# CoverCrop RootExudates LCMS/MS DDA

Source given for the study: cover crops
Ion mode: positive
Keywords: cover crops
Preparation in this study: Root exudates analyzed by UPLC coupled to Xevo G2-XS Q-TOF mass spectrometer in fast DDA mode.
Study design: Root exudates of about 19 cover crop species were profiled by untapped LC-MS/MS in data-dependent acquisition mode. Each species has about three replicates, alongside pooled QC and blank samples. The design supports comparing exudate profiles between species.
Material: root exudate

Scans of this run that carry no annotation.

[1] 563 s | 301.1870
93.078; 0.06
123.118; 0.59
149.094; 0.13
163.075; 1.00
163.085; 0.29
175.114; 0.11
187.118; 0.05
189.124; 0.05
199.126; 0.05
202.140; 0.08
203.106; 0.05
204.142; 0.06
205.123; 0.41
206.129; 0.06
213.130; 0.48
227.153; 0.09
228.145; 0.07
241.156; 0.06

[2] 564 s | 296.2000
95.086; 0.66
108.098; 0.25
149.065; 0.24
159.085; 0.27
171.110; 0.31
195.120; 0.23
199.114; 0.27
209.093; 0.23
209.135; 0.36
213.131; 0.26
227.108; 1.00
227.121; 0.25
241.139; 0.38
252.178; 0.25
255.183; 0.35
269.191; 0.59
278.201; 0.22
280.131; 0.32

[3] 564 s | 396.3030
85.098; 0.10
85.110; 0.05
89.060; 0.68
133.088; 1.00
151.095; 0.11
177.120; 0.10
185.137; 0.06
190.045; 0.08
203.140; 0.11
203.149; 0.08
209.140; 0.05
231.136; 0.16
239.150; 0.17
240.154; 0.06
291.158; 0.05
357.139; 0.12
357.154; 0.05
357.171; 0.07

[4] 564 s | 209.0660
84.960; 0.27
117.041; 0.08
127.057; 0.12
131.087; 0.10
164.060; 0.07
165.069; 0.94
165.079; 0.44
166.078; 1.00
167.087; 0.37
167.097; 0.08
169.072; 0.07
182.066; 0.14
193.064; 0.57
193.074; 0.34
194.071; 0.81
194.090; 0.14
195.070; 0.11
195.079; 0.47

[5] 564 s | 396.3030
89.060; 0.77
133.087; 1.00
134.089; 0.04
151.101; 0.14
151.151; 0.04
177.113; 0.12
203.144; 0.15
213.126; 0.06
231.137; 0.20
239.141; 0.04
239.151; 0.15
338.273; 0.04
357.142; 0.07

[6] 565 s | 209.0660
84.962; 0.20
115.052; 0.06
123.081; 0.06
128.067; 0.05
133.097; 0.07
141.078; 0.07
155.096; 0.08
165.071; 0.79
166.079; 0.35
179.090; 0.06
181.105; 0.21
189.073; 0.11
193.065; 0.38
193.078; 0.12
194.074; 1.00
194.082; 0.51
195.090; 0.11
195.112; 0.06

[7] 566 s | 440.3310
71.083; 0.07
85.111; 0.09
89.061; 1.00
119.083; 0.08
133.086; 0.95
133.096; 0.18
134.086; 0.07
173.097; 0.05
177.109; 0.18
177.117; 0.31
195.121; 0.14
245.192; 0.08
283.177; 0.09
314.230; 0.06
325.218; 0.06
357.156; 0.09
358.158; 0.07
360.125; 0.06

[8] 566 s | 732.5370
59.046; 0.06
115.075; 0.16
117.092; 1.00
175.135; 0.64
231.162; 0.07
233.173; 0.24
233.186; 0.10
233.198; 0.06
234.185; 0.10
271.146; 0.06
291.219; 0.27
413.131; 0.08
423.217; 0.06
441.232; 0.07
547.687; 0.06
715.525; 0.14
716.574; 0.09
716.741; 0.06

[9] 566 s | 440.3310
71.089; 0.03
85.099; 0.04
89.060; 0.56
133.087; 1.00
141.165; 0.04
177.118; 0.21
195.127; 0.08
239.146; 0.04
283.170; 0.11
284.174; 0.03
358.152; 0.08
358.179; 0.04
420.229; 0.04

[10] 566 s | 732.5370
59.049; 0.16
97.075; 0.10
115.072; 0.07
115.083; 0.05
117.092; 0.94
118.088; 0.05
118.096; 0.10
159.141; 0.06
175.133; 1.00
175.145; 0.18
233.175; 0.46
233.189; 0.10
234.175; 0.07
291.220; 0.15
349.252; 0.09
455.264; 0.05
472.750; 0.05
610.969; 0.06

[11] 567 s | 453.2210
123.043; 0.07
123.051; 0.03
138.066; 1.00
237.108; 0.20
237.123; 0.05
238.114; 0.04
239.126; 0.36
353.196; 0.05
353.207; 0.04
368.059; 0.03

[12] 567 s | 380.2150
105.034; 0.40
105.077; 0.31
123.123; 0.34
141.046; 0.36
141.974; 0.46
157.121; 0.24
159.008; 1.00
163.108; 0.23
173.018; 0.28
177.136; 0.38
199.078; 0.27
208.127; 0.30
236.162; 0.27
239.130; 0.28
257.100; 0.42
339.182; 0.42
339.191; 0.72
340.193; 0.72

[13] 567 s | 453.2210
123.040; 0.04
123.045; 0.04
138.065; 1.00
138.074; 0.36
139.068; 0.06
195.107; 0.03
237.110; 0.49
237.120; 0.20
238.113; 0.18
238.129; 0.05
239.125; 0.36
240.129; 0.08
246.153; 0.04
328.198; 0.04
353.192; 0.05
371.154; 0.05
371.167; 0.05
413.221; 0.04

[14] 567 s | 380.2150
73.047; 0.35
107.011; 0.45
153.023; 0.47
158.997; 1.00
171.083; 0.40
179.104; 0.35
213.058; 0.55
221.157; 0.39
262.124; 0.58
264.104; 0.35
274.096; 0.48
279.201; 0.81
286.145; 0.56
299.155; 0.50
321.177; 0.47
325.170; 0.89
339.187; 0.82
341.087; 0.53

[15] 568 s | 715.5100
59.050; 0.04
117.090; 1.00
117.099; 0.20
118.094; 0.12
147.005; 0.05
159.139; 0.03
168.101; 0.03
175.133; 0.46
175.147; 0.14
176.815; 0.03
233.167; 0.06
233.177; 0.07
233.187; 0.06
383.191; 0.03
590.805; 0.05
595.209; 0.03
675.255; 0.04
675.344; 0.09

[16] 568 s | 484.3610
57.072; 0.06
85.102; 0.08
85.107; 0.04
89.060; 0.58
89.066; 0.17
133.086; 1.00
134.090; 0.05
158.113; 0.05
177.112; 0.34
229.176; 0.04
239.147; 0.05
265.163; 0.05
271.175; 0.04
310.209; 0.07
327.193; 0.07
327.205; 0.26
327.226; 0.04
467.313; 0.06

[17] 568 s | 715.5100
59.048; 0.10
99.082; 0.07
115.079; 0.11
117.091; 1.00
175.135; 0.83
180.101; 0.05
233.165; 0.04
233.176; 0.19
272.185; 0.04
291.213; 0.03
309.240; 0.03
350.274; 0.04
379.164; 0.04
403.220; 0.06
489.755; 0.03
519.241; 0.04
671.471; 0.06

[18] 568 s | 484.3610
89.059; 0.54
89.066; 0.11
133.086; 1.00
134.089; 0.04
141.168; 0.05
177.116; 0.28
178.115; 0.03
239.152; 0.03
283.173; 0.03
309.204; 0.03
327.201; 0.10
328.207; 0.04

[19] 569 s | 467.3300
87.048; 0.04
89.060; 1.00
99.123; 0.05
123.085; 0.06
133.088; 0.93
177.111; 0.17
177.123; 0.06
212.068; 0.04
257.946; 0.05
283.192; 0.06
296.050; 0.05
318.147; 0.05
318.780; 0.04
366.130; 0.04
385.070; 0.05
413.209; 0.07
427.192; 0.05
431.191; 0.05

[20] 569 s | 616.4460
89.057; 0.12
89.064; 0.19
131.073; 0.05
133.089; 1.00
133.109; 0.05
141.164; 0.13
166.091; 0.10
177.115; 0.31
236.809; 0.14
265.159; 0.07
273.251; 0.05
305.098; 0.06
379.304; 0.05
460.290; 0.06
554.179; 0.12
576.196; 0.07
576.250; 0.06
599.436; 0.07

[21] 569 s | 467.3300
83.090; 0.08
85.104; 0.05
85.110; 0.05
89.061; 1.00
89.068; 0.21
90.063; 0.05
133.086; 0.71
134.093; 0.14
175.101; 0.05
177.112; 0.07
215.157; 0.09
221.139; 0.06
244.179; 0.05
283.176; 0.06
385.119; 0.04
385.858; 0.04
404.401; 0.04
450.318; 0.04

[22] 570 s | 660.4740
113.060; 0.07
117.088; 0.18
133.087; 1.00
177.113; 0.35
221.146; 0.10
265.178; 0.11
273.241; 0.16
274.246; 0.16
371.229; 0.16
384.177; 0.07
426.734; 0.18
442.286; 0.11
503.304; 0.14
504.312; 0.08
619.428; 0.07
643.437; 0.22
643.464; 0.12
644.469; 0.09

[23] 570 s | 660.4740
89.054; 0.07
117.097; 0.08
133.087; 1.00
141.165; 0.09
161.116; 0.10
177.110; 0.10
177.119; 0.20
221.141; 0.08
281.171; 0.09
336.223; 0.06
416.239; 0.08
485.217; 0.09
487.053; 0.07
503.312; 0.22
561.300; 0.11
579.349; 0.14
643.453; 0.17
643.468; 0.10

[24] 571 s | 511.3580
85.098; 0.09
87.043; 0.08
89.059; 0.68
89.065; 0.30
99.117; 0.07
99.128; 0.03
117.091; 0.07
133.085; 1.00
134.088; 0.04
134.093; 0.05
141.170; 0.07
177.113; 0.21
178.121; 0.03
210.095; 0.04
273.129; 0.05
389.296; 0.05
438.250; 0.06
472.137; 0.04

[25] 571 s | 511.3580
57.077; 0.08
71.085; 0.05
73.066; 0.07
85.099; 0.07
85.103; 0.05
85.109; 0.04
87.046; 0.06
89.061; 1.00
90.077; 0.06
117.096; 0.04
117.104; 0.05
131.073; 0.04
133.087; 0.94
177.114; 0.20
421.361; 0.05
427.224; 0.06
432.138; 0.05
511.361; 0.06

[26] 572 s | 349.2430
149.093; 0.03
159.897; 0.11
160.998; 0.04
187.145; 0.04
206.158; 0.03
224.167; 0.07
225.167; 0.05
247.129; 0.03
289.278; 0.06
291.231; 1.00
292.231; 0.12
292.244; 0.04
303.178; 0.03
305.212; 0.03
335.189; 0.03
346.905; 0.04

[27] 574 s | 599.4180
71.088; 0.04
85.099; 0.10
87.047; 0.07
89.060; 0.51
99.119; 0.03
117.092; 0.06
133.087; 1.00
134.094; 0.06
141.155; 0.03
141.164; 0.09
177.114; 0.24
219.126; 0.03
221.145; 0.12
303.096; 0.03
375.257; 0.04
415.252; 0.05

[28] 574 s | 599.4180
71.086; 0.05
85.102; 0.04
89.061; 0.72
99.119; 0.03
117.087; 0.04
131.071; 0.04
133.087; 1.00
141.161; 0.06
141.168; 0.05
175.103; 0.08
177.113; 0.19
177.121; 0.09
221.139; 0.06
247.061; 0.03
273.252; 0.06
364.215; 0.03
479.328; 0.07
499.269; 0.03

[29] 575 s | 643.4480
71.089; 0.04
87.047; 0.05
89.060; 0.29
117.094; 0.08
131.067; 0.04
133.089; 1.00
141.161; 0.06
141.170; 0.08
161.127; 0.16
177.113; 0.18
203.111; 0.04
221.136; 0.07
222.137; 0.03
389.810; 0.03

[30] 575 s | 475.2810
209.033; 0.54
275.141; 0.52
307.165; 0.48
311.293; 0.48
328.827; 0.50
352.138; 0.92
357.144; 1.00
375.185; 0.96
382.287; 0.75
388.194; 0.56
393.118; 0.60
393.177; 0.50
397.672; 0.50
413.750; 0.58
415.225; 0.63
423.040; 0.96
431.209; 0.63
457.326; 0.54

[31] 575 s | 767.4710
204.098; 0.01
394.038; 0.01
459.772; 0.01
463.198; 0.01
538.275; 0.01
602.478; 0.01
611.325; 0.01
664.822; 0.03
672.096; 0.01
683.474; 0.01
685.102; 0.01
706.945; 0.01
709.474; 0.02
722.349; 0.01
731.380; 0.02
739.343; 0.01
753.960; 0.01
767.479; 1.00

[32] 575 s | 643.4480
71.089; 0.03
73.066; 0.03
85.099; 0.06
87.045; 0.09
89.060; 0.45
131.074; 0.04
133.086; 1.00
141.167; 0.13
177.114; 0.34
178.116; 0.08
179.127; 0.03
221.141; 0.07
265.163; 0.04
265.178; 0.07
473.096; 0.03
580.260; 0.05

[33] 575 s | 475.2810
107.092; 0.37
189.130; 0.43
211.149; 0.27
222.093; 0.29
228.127; 0.26
275.244; 0.27
290.228; 0.27
293.174; 0.28
297.047; 0.49
312.301; 1.00
338.942; 0.27
341.178; 0.28
352.148; 0.50
400.985; 0.35
416.228; 0.26
420.164; 0.61
425.450; 0.50
435.324; 0.70

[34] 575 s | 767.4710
107.055; 0.02
341.707; 0.02
354.049; 0.01
452.200; 0.02
515.320; 0.02
573.262; 0.03
605.208; 0.02
626.088; 0.02
649.969; 0.02
685.999; 0.02
686.979; 0.02
709.305; 0.02
709.369; 0.02
718.470; 0.01
721.347; 0.02
723.398; 0.03
726.425; 0.02
767.481; 1.00

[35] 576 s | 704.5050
89.059; 0.27
89.067; 0.06
117.092; 0.06
131.070; 0.05
133.086; 1.00
134.089; 0.05
141.162; 0.12
177.114; 0.40
221.143; 0.20
265.169; 0.05
273.235; 0.04
309.196; 0.08
353.217; 0.06
503.305; 0.05
547.333; 0.24
548.343; 0.08
687.490; 0.34
688.494; 0.09

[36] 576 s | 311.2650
71.092; 0.30
73.036; 0.33
83.086; 0.56
95.082; 0.74
119.081; 0.25
121.100; 0.36
124.125; 0.30
133.108; 0.33
137.131; 0.35
158.990; 1.00
184.138; 0.32
196.142; 0.30
212.038; 0.30
271.205; 0.39
282.219; 0.32
293.210; 0.33
294.152; 0.44
307.922; 0.26

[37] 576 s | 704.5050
89.060; 0.36
117.092; 0.07
133.087; 1.00
141.162; 0.09
141.171; 0.05
175.102; 0.04
177.113; 0.55
219.128; 0.04
221.140; 0.15
265.165; 0.09
273.243; 0.11
274.250; 0.04
309.194; 0.05
415.268; 0.04
547.331; 0.24
687.493; 0.41
688.484; 0.05
688.508; 0.09

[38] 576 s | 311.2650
89.023; 0.45
91.061; 0.57
93.074; 0.45
121.103; 0.46
133.071; 0.58
146.069; 0.34
148.122; 0.82
195.091; 0.43
196.116; 0.64
207.132; 0.36
235.114; 0.72
235.158; 0.49
250.089; 0.63
253.185; 0.45
268.215; 0.34
269.234; 0.78
270.240; 1.00
294.227; 0.66

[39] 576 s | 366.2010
71.089; 0.30
100.107; 0.25
100.112; 0.25
121.103; 0.46
171.115; 0.26
193.088; 0.36
209.139; 0.31
220.220; 0.34
235.091; 0.30
247.099; 0.51
264.126; 0.35
269.211; 0.28
307.119; 0.24
321.213; 0.29
324.980; 0.26
325.140; 0.32
325.163; 1.00
325.227; 0.81

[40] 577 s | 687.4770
85.102; 0.08
87.046; 0.09
89.060; 0.70
117.092; 0.09
131.071; 0.10
133.086; 1.00
139.150; 0.05
141.165; 0.32
159.109; 0.07
177.113; 0.51
177.122; 0.15
221.132; 0.06
221.144; 0.05
223.164; 0.08
408.085; 0.04
441.702; 0.05
513.334; 0.05
653.222; 0.05

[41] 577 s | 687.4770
85.102; 0.06
89.060; 0.51
99.117; 0.04
117.093; 0.07
131.072; 0.04
133.087; 1.00
141.159; 0.05
141.166; 0.19
175.130; 0.03
177.111; 0.28
221.144; 0.07
223.156; 0.04
265.174; 0.03
272.232; 0.03
273.246; 0.09
327.221; 0.04
381.201; 0.04
459.305; 0.04

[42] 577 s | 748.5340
89.060; 0.22
133.086; 0.69
134.091; 0.05
141.160; 0.06
141.169; 0.06
175.095; 0.05
177.113; 0.48
221.140; 0.18
265.167; 0.11
273.245; 0.13
309.195; 0.05
353.217; 0.05
591.359; 0.14
592.375; 0.04
731.519; 0.42
732.516; 0.17
732.541; 0.07
748.541; 1.00

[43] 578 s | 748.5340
89.060; 0.21
117.092; 0.06
133.087; 0.56
134.088; 0.03
141.165; 0.09
175.102; 0.03
177.114; 0.32
221.139; 0.11
229.216; 0.03
265.166; 0.06
273.245; 0.11
309.190; 0.05
547.337; 0.02
591.362; 0.10
592.365; 0.02
731.517; 0.33
732.523; 0.17
748.542; 1.00

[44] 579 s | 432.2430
133.089; 0.06
134.089; 0.08
155.005; 0.05
175.069; 0.07
210.146; 0.06
215.073; 0.05
217.961; 0.08
265.174; 0.08
289.205; 0.05
295.173; 0.05
311.296; 1.00
312.296; 0.15
312.923; 0.05
348.134; 0.06
375.225; 0.06
424.106; 0.05

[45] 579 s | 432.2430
149.029; 0.08
261.120; 0.07
304.266; 0.06
311.295; 1.00
312.298; 0.24
330.293; 0.06
346.165; 0.08

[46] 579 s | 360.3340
91.055; 0.57
268.301; 1.00
269.306; 0.13

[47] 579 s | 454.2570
454.283; 1.00

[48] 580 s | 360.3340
91.054; 0.61
268.301; 1.00
269.305; 0.15

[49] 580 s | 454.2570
454.282; 1.00

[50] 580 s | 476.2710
475.799; 0.01
475.811; 0.02
476.295; 1.00

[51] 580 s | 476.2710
475.807; 0.01
476.295; 1.00

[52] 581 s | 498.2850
498.308; 1.00

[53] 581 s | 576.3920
89.059; 0.24
121.071; 0.16
133.086; 0.52
133.094; 0.31
147.082; 0.17
165.093; 0.36
177.110; 0.14
221.137; 0.12
233.191; 0.36
259.204; 0.18
277.218; 1.00
278.221; 0.15
303.234; 0.11
321.244; 0.19
447.249; 0.11
447.265; 0.26
559.376; 0.25
559.397; 0.17

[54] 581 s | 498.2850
498.308; 1.00

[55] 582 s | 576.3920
89.056; 0.10
89.062; 0.34
121.067; 0.11
133.086; 0.64
133.095; 0.30
165.088; 0.10
165.095; 0.26
177.113; 0.35
209.119; 0.28
277.218; 1.00
278.219; 0.13
321.244; 0.10
403.233; 0.10
447.260; 0.19
447.276; 0.17
559.387; 0.15
560.382; 0.10
560.403; 0.10

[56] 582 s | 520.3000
520.321; 1.00

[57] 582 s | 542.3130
542.335; 1.00

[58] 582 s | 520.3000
520.321; 1.00

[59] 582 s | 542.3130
542.335; 1.00

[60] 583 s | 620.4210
89.059; 0.24
133.087; 1.00
147.083; 0.07
165.095; 0.06
177.109; 0.13
177.119; 0.25
209.118; 0.14
221.145; 0.06
233.191; 0.20
259.207; 0.06
277.217; 0.50
278.215; 0.06
321.249; 0.09
403.234; 0.06
491.281; 0.19
491.300; 0.08
603.414; 0.36
604.415; 0.18

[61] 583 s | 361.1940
111.008; 0.23
129.018; 1.00
139.003; 0.12
185.082; 0.06

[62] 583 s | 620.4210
87.047; 0.07
89.059; 0.28
133.088; 1.00
165.091; 0.20
165.100; 0.07
177.113; 0.41
221.138; 0.08
233.189; 0.30
233.203; 0.09
277.217; 0.78
278.219; 0.11
303.233; 0.12
321.245; 0.13
321.258; 0.11
491.288; 0.25
492.298; 0.11
603.414; 0.63
604.416; 0.16

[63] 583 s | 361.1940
111.008; 0.26
129.019; 1.00
130.023; 0.03
139.004; 0.12
185.082; 0.06

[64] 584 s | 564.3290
564.018; 0.01
564.347; 1.00

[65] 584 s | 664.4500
89.061; 0.25
89.067; 0.10
131.070; 0.09
133.087; 1.00
147.082; 0.09
165.093; 0.11
175.100; 0.10
177.112; 0.41
209.118; 0.11
221.141; 0.13
233.194; 0.15
277.217; 0.84
303.234; 0.08
309.191; 0.12
321.245; 0.21
535.307; 0.08
647.440; 0.81
648.445; 0.29

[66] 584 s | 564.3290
564.347; 1.00

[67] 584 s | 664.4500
89.060; 0.21
131.068; 0.09
133.086; 0.76
147.086; 0.08
175.101; 0.15
177.111; 0.54
211.131; 0.07
219.122; 0.07
233.192; 0.16
277.218; 0.80
278.215; 0.07
278.229; 0.08
321.246; 0.19
322.251; 0.09
535.310; 0.13
647.439; 1.00
648.424; 0.11
648.444; 0.40

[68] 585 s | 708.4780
87.046; 0.09
89.062; 0.23
131.071; 0.17
133.087; 1.00
175.098; 0.11
177.113; 0.52
209.114; 0.07
221.143; 0.14
233.189; 0.13
235.132; 0.08
259.207; 0.07
277.216; 0.69
309.192; 0.09
321.243; 0.29
579.342; 0.22
647.439; 0.08
691.465; 0.85
692.467; 0.38

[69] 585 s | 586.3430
89.059; 1.00

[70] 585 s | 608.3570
133.085; 1.00

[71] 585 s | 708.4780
89.061; 0.22
131.082; 0.07
133.088; 0.81
165.092; 0.08
175.096; 0.10
177.116; 0.54
209.117; 0.07
221.137; 0.14
233.188; 0.12
235.134; 0.08
265.173; 0.13
277.219; 0.65
278.221; 0.12
303.234; 0.08
321.239; 0.14
579.335; 0.12
691.467; 1.00
692.469; 0.36

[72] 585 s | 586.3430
124.084; 0.67
133.087; 0.67
444.027; 1.00
532.412; 0.70

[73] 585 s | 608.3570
133.084; 1.00

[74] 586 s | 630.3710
133.089; 1.00
